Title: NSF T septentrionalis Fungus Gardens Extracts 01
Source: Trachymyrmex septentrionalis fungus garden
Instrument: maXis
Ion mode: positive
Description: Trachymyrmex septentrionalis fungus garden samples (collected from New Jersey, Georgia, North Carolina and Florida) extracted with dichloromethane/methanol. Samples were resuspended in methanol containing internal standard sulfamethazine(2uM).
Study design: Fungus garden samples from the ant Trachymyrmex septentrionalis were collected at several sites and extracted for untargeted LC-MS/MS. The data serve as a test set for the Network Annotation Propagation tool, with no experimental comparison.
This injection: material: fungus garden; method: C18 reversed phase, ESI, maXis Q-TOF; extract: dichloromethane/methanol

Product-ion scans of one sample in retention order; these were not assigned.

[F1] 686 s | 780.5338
mz,intensity
261.1442,17
299.1077,10
300.0628,14
328.1505,13
357.0752,12
358.0757,17
372.0942,18
373.0876,18
375.0724,24
396.1880,14
409.3738,12
434.2592,13
451.3606,10
495.2733,32
499.3426,13
501.2813,10
551.3307,71
552.3337,27
553.3358,11
607.3917,100
608.3898,14
609.3936,14
624.5050,9
645.4828,11
664.4601,32
777.5992,25
778.5671,14
778.6002,15

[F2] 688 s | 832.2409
mz,intensity
207.0270,9
223.0705,12
224.0626,8
225.0440,25
226.0398,12
239.0948,33
267.0084,9
281.0502,11
285.0117,25
286.0077,7
299.0644,55
301.0666,8
314.1983,8
355.0708,100
356.0747,32
357.0624,8
359.0328,16
360.0295,19
372.1078,9
373.0775,8
400.9801,12
415.0331,27
416.0485,8
419.0023,9
429.0919,7
552.2512,7
579.1487,8
830.6235,11

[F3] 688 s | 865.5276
mz,intensity
223.0596,8
281.0480,10
285.0064,11
317.2443,9
333.1484,10
356.2839,8
360.0277,7
371.1018,7
441.1976,8
441.2578,12
459.2148,6
473.5038,10
503.3020,6
541.3421,6
547.4111,10
568.3199,11
587.2261,100
588.2269,21
589.2659,7
591.2568,7
605.2377,12
607.4003,9
610.4878,7
613.4709,6
785.4337,6
804.6705,7
862.5328,7
865.5372,17

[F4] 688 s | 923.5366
mz,intensity
283.2586,9
355.0638,14
359.0328,9
499.2686,11
515.4193,10
541.2582,14
542.3759,12
567.2305,10
569.2098,46
569.2641,13
570.2213,18
581.2761,10
584.5146,10
586.1982,10
645.2195,29
646.2261,26
647.2167,13
647.2855,11
799.5561,18
835.5577,10
865.5126,16
919.5804,18
919.7439,15
920.5916,14
921.7283,15
921.9352,11
922.0082,100
923.5335,26

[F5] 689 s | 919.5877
mz,intensity
221.0994,19
243.0858,33
480.2602,23
506.3965,19
547.2496,25
568.2664,22
569.2144,100
579.2572,48
580.4528,27
591.1065,20
597.2831,24
606.2311,25
613.2089,31
617.1774,34
632.3184,23
639.2770,51
640.2850,48
641.2789,21
645.2100,19
645.2380,32
800.5538,37
884.5297,39
885.5538,44
886.5575,40
916.7164,23
917.5765,64
917.7254,21
919.5903,56

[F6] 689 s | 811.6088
mz,intensity
218.0331,9
294.0673,15
296.1728,15
505.3972,9
509.3878,9
512.3745,11
529.3582,29
529.4136,9
535.1829,22
539.4501,8
571.0429,13
613.4299,16
618.5040,8
619.5415,9
639.0633,8
639.4910,8
640.5143,6
654.5758,12
702.5328,9
714.9681,12
774.5470,5
775.0358,15
775.5527,18
792.5780,11
809.5982,27
811.6116,100

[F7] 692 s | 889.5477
mz,intensity
211.0639,23
295.0541,12
344.2285,15
362.1545,11
408.2254,13
448.1875,14
533.2493,10
549.2484,16
551.2191,35
551.6404,13
552.2350,13
593.2803,55
607.2454,21
607.2842,10
608.2623,38
609.2930,18
610.2421,31
611.2485,100
612.2536,39
613.2590,20
753.0031,11
869.7191,11
885.5564,11
885.6771,11
886.5460,18
886.6053,16
887.5831,44
889.5400,75

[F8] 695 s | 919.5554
mz,intensity
325.3125,12
503.2454,21
504.2461,20
525.2824,13
535.2353,22
535.2915,18
549.2612,31
563.2767,17
569.2181,17
578.2911,19
578.3473,17
579.2572,15
592.2724,17
609.2678,15
621.2791,21
622.2731,46
623.2792,47
637.2607,17
639.2772,33
641.2999,20
724.8260,16
887.5558,14
901.5299,37
902.5474,35
916.5109,13
916.6786,15
917.5801,31
919.5651,100

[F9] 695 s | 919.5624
mz,intensity
186.1154,24
448.2405,15
477.2585,18
478.2670,22
503.2394,25
507.2732,17
517.2679,17
531.2405,17
532.9645,17
535.2603,18
537.2549,29
547.1232,19
578.2935,100
579.2979,26
591.2670,22
592.2736,36
594.4814,17
604.2628,29
607.2535,19
622.2806,43
635.2901,19
641.2932,20
883.5249,18
901.5500,56
902.5732,16
917.5203,28
917.5923,35
919.5532,82

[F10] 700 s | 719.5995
mz,intensity
203.1793,10
245.1581,7
247.2417,8
263.1920,8
279.1871,8
309.0361,7
312.2027,10
361.2309,9
363.1892,8
377.3229,14
378.3162,11
411.3581,16
430.0776,10
435.2115,9
439.2836,9
447.2481,8
463.3570,15
464.3674,7
466.3575,8
477.3004,12
524.4734,8
548.2809,8
562.4484,7
563.4497,9
665.9625,9
716.5114,7
717.5477,21
719.6007,100

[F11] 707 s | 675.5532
mz,intensity
171.0971,12
201.1670,17
267.1168,9
302.1525,13
332.3360,7
340.1908,8
390.2245,4
392.2121,11
422.1778,9
485.0143,11
498.9971,9
539.9404,9
572.9356,4
619.4242,8
632.3003,6
658.5923,10
672.5725,5
673.5197,5
675.5513,100

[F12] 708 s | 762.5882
mz,intensity
217.1237,8
226.2229,8
240.0905,13
240.1523,9
240.1782,11
288.1252,9
321.2407,12
381.2043,9
424.3629,9
491.4006,7
492.3214,11
502.3160,8
520.3199,8
530.3931,14
538.3179,10
570.3196,11
575.4393,10
575.5049,9
609.4487,9
632.4514,8
649.2825,9
650.4686,39
651.4664,13
676.5806,7
686.9700,10
759.5851,8
760.6362,14
762.5790,100

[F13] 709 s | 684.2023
mz,intensity
221.0823,5
222.0854,7
223.0580,5
224.0635,4
225.0416,31
226.0467,8
239.0973,28
240.0961,11
241.1027,4
281.0483,11
285.0105,14
299.0610,19
341.0184,28
342.0164,11
343.0113,8
355.0685,42
356.0717,14
357.0729,16
359.0273,100
360.0279,36
361.0318,11
400.9854,9
418.9986,8
420.0076,4
429.0855,18
430.0914,8
431.0897,7
475.0074,5

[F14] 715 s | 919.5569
mz,intensity
181.0967,15
429.0912,16
471.2664,14
503.2515,35
504.2449,25
508.3651,15
551.2487,17
565.2772,18
577.5386,14
591.1633,18
605.2921,24
636.2775,23
639.2822,24
639.3679,13
640.2923,14
641.3738,22
656.2703,16
677.2890,16
700.5078,14
817.5594,14
829.5610,16
833.5527,17
915.6036,15
916.5825,18
917.1870,22
917.5554,96
917.6324,17
919.5605,100

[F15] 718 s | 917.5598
mz,intensity
503.2403,45
504.2457,14
505.3793,14
507.3418,12
545.3823,12
551.2579,35
552.2932,22
556.3901,14
564.2697,20
574.4349,12
607.2563,27
608.2495,18
615.4902,18
621.2267,13
636.3126,11
639.2933,25
640.2922,13
659.5348,12
691.5087,14
760.6875,13
774.6005,12
783.6041,12
784.5967,13
785.6257,19
885.5568,12
901.5488,23
914.7382,19
917.5532,100

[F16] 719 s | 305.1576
mz,intensity
205.1290,4
305.1571,100

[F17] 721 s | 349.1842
mz,intensity
209.1164,18
228.1417,13
347.1656,11
349.1830,100

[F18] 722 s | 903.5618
mz,intensity
519.2397,17
520.2361,18
520.2703,9
521.2528,9
531.2282,9
533.2574,9
575.2582,14
591.2582,58
592.2606,13
593.2738,12
594.2913,10
606.2809,47
607.2461,15
607.2881,27
623.2527,11
624.2452,13
625.2841,19
626.2610,13
661.3063,23
662.3091,23
851.5094,18
883.5402,31
884.5442,30
885.5468,13
886.5462,18
887.5652,9
901.5449,79
903.5679,100

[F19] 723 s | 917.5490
mz,intensity
215.1419,10
436.2698,10
515.3549,11
547.2560,16
549.2422,11
551.2588,24
552.2289,19
552.2684,16
553.2544,24
579.2197,18
607.2506,45
607.2938,14
609.2685,22
621.2246,20
622.2367,20
639.2440,100
640.2468,39
641.2563,12
642.2054,11
816.5575,9
886.5858,10
899.5263,53
900.5449,21
901.5370,11
901.5785,10
902.5693,10
914.7432,10
917.5610,45

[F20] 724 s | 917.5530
mz,intensity
503.2323,8
517.2122,16
535.2388,15
547.2267,8
551.2604,40
552.2381,26
553.2607,13
579.2209,23
594.2612,9
595.2408,11
607.2589,30
608.2605,11
612.2723,8
620.2504,10
621.2363,27
622.2525,8
638.2415,12
639.2495,100
640.2534,37
677.2908,12
798.6196,11
831.5748,11
885.5768,9
899.5308,32
900.5336,20
901.5426,8
913.7395,11
917.5668,51

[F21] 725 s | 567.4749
mz,intensity
278.2563,5
281.1513,9
289.2565,13
307.7978,6
310.3139,5
315.2038,9
316.0919,5
327.1279,9
328.0502,8
343.1926,6
343.2326,8
367.0668,7
388.1090,9
447.1843,11
486.2654,7
535.2483,7
549.3261,4
550.5010,6
551.3895,5
564.5681,5
565.4006,4
565.5237,10
567.4785,100

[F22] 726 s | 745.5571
mz,intensity
239.2348,8
267.1159,9
342.9265,10
354.3376,9
395.3101,14
397.2610,11
409.1891,8
458.9037,8
511.4919,9
521.3088,13
550.3553,9
575.5159,12
576.4929,14
600.6863,8
605.5297,8
605.5626,17
606.5674,9
633.4424,27
634.4454,14
641.9208,10
679.5853,8
706.6111,8
741.5825,9
742.4916,9
743.4434,13
743.5771,21
743.6302,20
745.5618,100

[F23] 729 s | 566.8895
mz,intensity
216.9201,15
217.1035,5
218.0111,11
226.9516,100
227.9579,16
238.8812,12
270.0622,14
282.2834,13
296.0448,9
348.2560,12
380.2387,16
393.2343,8
501.2541,10
503.3104,9
512.3894,10
529.2462,7
564.4188,9

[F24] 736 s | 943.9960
mz,intensity
214.1555,14
214.9138,10
251.1795,9
288.9594,12
299.9091,14
311.2075,11
362.9303,11
402.3792,11
445.1078,9
458.2448,9
472.1870,12
524.2238,9
561.8331,9
577.4662,10
635.3677,10
682.6302,18
684.6276,9
729.1664,12
748.1396,17
749.0429,11
773.7163,11
791.9178,13
807.1968,11
819.7578,10
864.0493,9
871.1090,12
897.5695,20
943.9843,100

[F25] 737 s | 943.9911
mz,intensity
259.9377,7
313.9604,9
316.9940,7
351.7861,8
353.3027,12
423.8248,7
565.1931,8
632.9006,10
646.0684,9
661.1980,13
682.6412,11
685.5770,8
712.5818,9
731.1903,11
736.5663,12
749.5997,10
759.3661,8
770.6052,12
815.0300,7
816.7892,8
835.2218,8
850.4210,8
872.7491,8
880.4028,9
897.5222,8
899.3259,7
925.9941,7
943.9922,100

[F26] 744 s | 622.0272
mz,intensity
302.8303,6
341.9906,6
370.8351,6
370.9499,8
379.8788,8
388.0124,6
415.8641,8
424.2474,5
424.6993,8
443.7905,7
474.2490,6
475.9848,5
477.9904,16
478.9327,6
501.1580,7
505.6775,5
540.0040,8
546.7730,8
552.7651,8
555.6948,8
560.0066,10
568.1136,5
568.9201,5
569.6058,5
582.1557,8
603.0471,6
612.0819,9
622.0302,100

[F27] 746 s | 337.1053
mz,intensity
167.9929,21
187.0711,23
217.8847,35
224.1268,100
231.9196,23
233.8432,21
235.8951,42
236.8773,29
243.8715,21
244.8714,27
244.9193,23
245.8652,22
246.8231,31
253.9009,37
256.2618,98
258.8315,32
258.8627,44
261.0413,31
262.8302,22
268.8432,31
276.8712,23
278.8375,46
283.8012,28
292.8320,24
298.8818,24
301.8085,26
321.2067,22
333.1495,28

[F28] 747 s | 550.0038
mz,intensity
256.9685,71
265.9155,76
278.9592,85
304.9292,100
331.2125,40
346.9767,50
398.9631,66
407.4221,67
407.8724,40
409.2518,80
421.4971,51
427.8046,52
438.8070,50
440.7387,41
445.7598,57
448.0895,59
453.9477,71
454.1305,50
455.2407,72
455.7264,44
464.9425,50
467.2380,44
472.2404,66
475.7473,54
480.9901,67
496.7442,51
526.2020,38
545.9550,54

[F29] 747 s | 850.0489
mz,intensity
337.2921,9
366.9249,10
502.7887,8
506.7919,10
507.2401,9
514.6972,11
525.6986,7
543.8533,16
577.6860,9
582.7466,8
655.1683,7
668.4703,4
668.6107,11
672.3294,18
676.0402,7
679.5760,11
679.6525,9
685.8428,13
692.2545,11
697.2808,5
713.3844,9
794.8367,8
795.9295,5
808.0016,100
808.0831,17
808.9889,18
810.0067,7

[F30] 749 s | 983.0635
mz,intensity
463.8613,10
498.8428,15
569.7281,7
633.7665,10
669.1502,15
686.8579,4
689.2662,6
737.6523,8
743.4771,16
764.5499,10
766.0063,7
785.8135,11
789.9832,14
806.6021,9
807.5090,5
808.0589,4
921.7518,5
922.0042,100
923.0119,32
943.9068,10
943.9938,15
949.1085,6

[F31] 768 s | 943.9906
mz,intensity
194.1106,11
234.9444,6
499.8782,12
560.7988,11
612.3498,10
620.5777,5
633.9522,6
681.8594,5
693.9030,7
718.7637,5
729.1314,13
730.7995,5
731.7435,4
732.6113,3
740.6511,7
745.1371,6
753.2313,5
763.8113,8
851.1730,5
936.2750,3
943.9946,100

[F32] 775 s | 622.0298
mz,intensity
278.9291,6
299.0623,10
331.9425,8
333.9525,6
353.8943,6
355.9583,7
381.0251,9
401.8881,12
415.9786,6
416.9443,8
430.8078,6
443.7581,5
443.7895,9
455.9789,8
456.0126,6
460.8716,9
477.9945,12
484.8034,5
492.7769,5
504.8494,5
505.7221,7
513.8322,8
519.1694,7
532.9378,7
540.0084,11
558.0309,11
613.8960,16
622.0291,100

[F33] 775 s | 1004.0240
mz,intensity
219.0681,11
278.0697,7
297.9935,11
557.9614,12
571.7242,14
580.8713,13
620.7394,7
623.8304,10
659.4670,11
662.9073,8
736.7438,5
779.8547,11
786.0070,10
786.6627,10
847.0711,8
847.8861,13
870.9980,7
921.9865,12
943.9966,100
944.9860,20
945.9619,10

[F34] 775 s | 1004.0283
mz,intensity
352.1912,10
449.8366,12
506.8930,13
522.9648,11
532.8486,9
536.9283,10
623.8818,10
630.7437,9
696.5328,13
702.7802,12
708.7836,9
711.5220,8
711.6168,8
723.8237,8
726.7903,15
739.8536,8
752.1697,9
781.9406,13
784.9691,9
785.2008,14
811.2071,10
844.3208,13
862.5616,9
922.0725,7
939.1675,9
942.9536,7
943.9869,100
945.0001,15

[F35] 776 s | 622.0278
mz,intensity
226.9712,10
269.9374,7
291.9323,9
327.0658,7
344.9538,6
349.9973,4
381.3551,8
384.8692,7
440.8108,6
450.8016,5
456.5035,5
470.9230,6
476.0287,5
477.0214,7
477.9865,8
488.9786,7
497.9130,5
531.8483,4
540.0065,13
541.0034,5
544.1803,7
556.7565,7
558.0214,6
616.0098,5
622.0239,100

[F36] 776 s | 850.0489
mz,intensity
218.0811,23
448.9197,19
458.9868,12
490.7599,9
539.9080,19
600.4401,19
633.7887,10
635.1765,6
646.8171,12
647.9626,11
658.6484,9
659.9094,10
696.8712,14
697.3300,16
713.7798,17
714.8051,15
736.8491,13
790.6146,9
792.5858,10
807.9298,11
808.0046,100
809.0049,51

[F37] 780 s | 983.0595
mz,intensity
346.3040,7
375.2879,11
489.1089,6
498.8995,5
563.8477,8
585.3504,7
668.7806,8
678.8612,11
717.6909,7
723.8954,12
750.8748,7
757.5978,6
881.7247,7
910.6133,7
922.0099,100
923.0163,16
943.9910,10

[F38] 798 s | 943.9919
mz,intensity
424.9064,13
529.8361,11
644.0089,3
656.8364,7
660.6906,6
675.6690,7
683.8986,5
692.7737,7
725.6981,4
750.8298,6
784.6919,7
797.9704,6
804.5267,4
811.0420,5
828.7062,10
873.7696,6
943.9863,100

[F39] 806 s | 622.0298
mz,intensity
337.2053,10
370.8893,5
375.9586,12
395.9612,5
420.8823,15
425.9635,8
453.0036,9
456.7757,7
464.8974,13
477.9923,8
489.8765,7
497.4254,12
519.9138,11
540.0082,22
599.0491,7
615.3467,11
622.0272,100

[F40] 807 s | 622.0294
mz,intensity
320.9083,6
330.9232,9
337.0025,13
379.8917,8
380.9916,12
382.8330,7
396.9479,9
405.0292,13
413.9681,5
414.9043,21
432.1854,4
440.7950,6
455.9076,8
456.8321,14
456.9763,8
457.9747,12
458.9366,5
469.1364,8
470.8006,9
476.8830,14
477.9692,11
478.4081,12
509.8214,4
538.1597,8
540.0047,25
541.0134,15
558.0189,7
622.0340,100

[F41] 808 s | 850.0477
mz,intensity
351.2317,11
448.9061,9
478.7255,7
506.7341,12
506.9268,11
528.2053,14
531.0319,8
534.5860,15
552.8184,8
553.1476,9
554.8906,9
562.8141,13
580.9027,6
599.8180,7
607.7964,5
652.6418,10
656.4190,12
656.6621,8
682.7645,9
733.2470,9
807.9944,100
808.9998,12
809.1987,10

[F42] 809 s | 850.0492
mz,intensity
323.2548,7
418.9000,7
500.9415,17
510.8494,7
544.7670,12
553.9252,14
556.8312,5
564.8414,8
582.7791,12
588.9490,11
595.7926,11
621.2199,8
630.4814,13
641.9642,10
691.2286,4
696.6824,4
751.9839,7
807.9971,100
808.9920,14
850.0460,7

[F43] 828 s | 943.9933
mz,intensity
225.0743,11
393.9574,10
521.8612,5
529.0406,9
545.7289,7
562.7463,6
608.2488,7
630.7056,5
648.2708,8
686.8575,5
697.7309,8
713.1897,4
724.0829,3
738.7761,7
760.4373,11
781.8046,8
792.0619,5
796.7897,5
834.8821,4
851.7944,6
858.8094,4
936.5607,4
943.9885,100

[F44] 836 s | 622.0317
mz,intensity
270.9025,4
279.0588,5
285.0207,7
292.9290,7
329.1660,4
350.9827,6
386.9674,10
393.9716,10
415.9562,8
417.0958,6
425.5092,11
426.9441,5
430.8748,7
435.3598,7
442.9127,4
448.7198,4
464.3658,9
465.9091,4
477.9776,4
479.3686,7
539.0372,6
540.0082,11
541.0051,12
554.2026,6
558.0215,7
558.0725,4
574.0556,5
622.0248,100

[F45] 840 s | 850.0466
mz,intensity
424.8363,12
476.8007,11
493.7710,9
512.8871,13
518.7131,11
526.5086,14
526.9037,8
557.1212,8
558.8346,19
576.7834,14
590.7990,15
592.9083,14
601.1027,8
602.7712,15
717.1561,10
790.9910,12
806.8591,7
807.9945,100
809.0153,26
810.0475,9
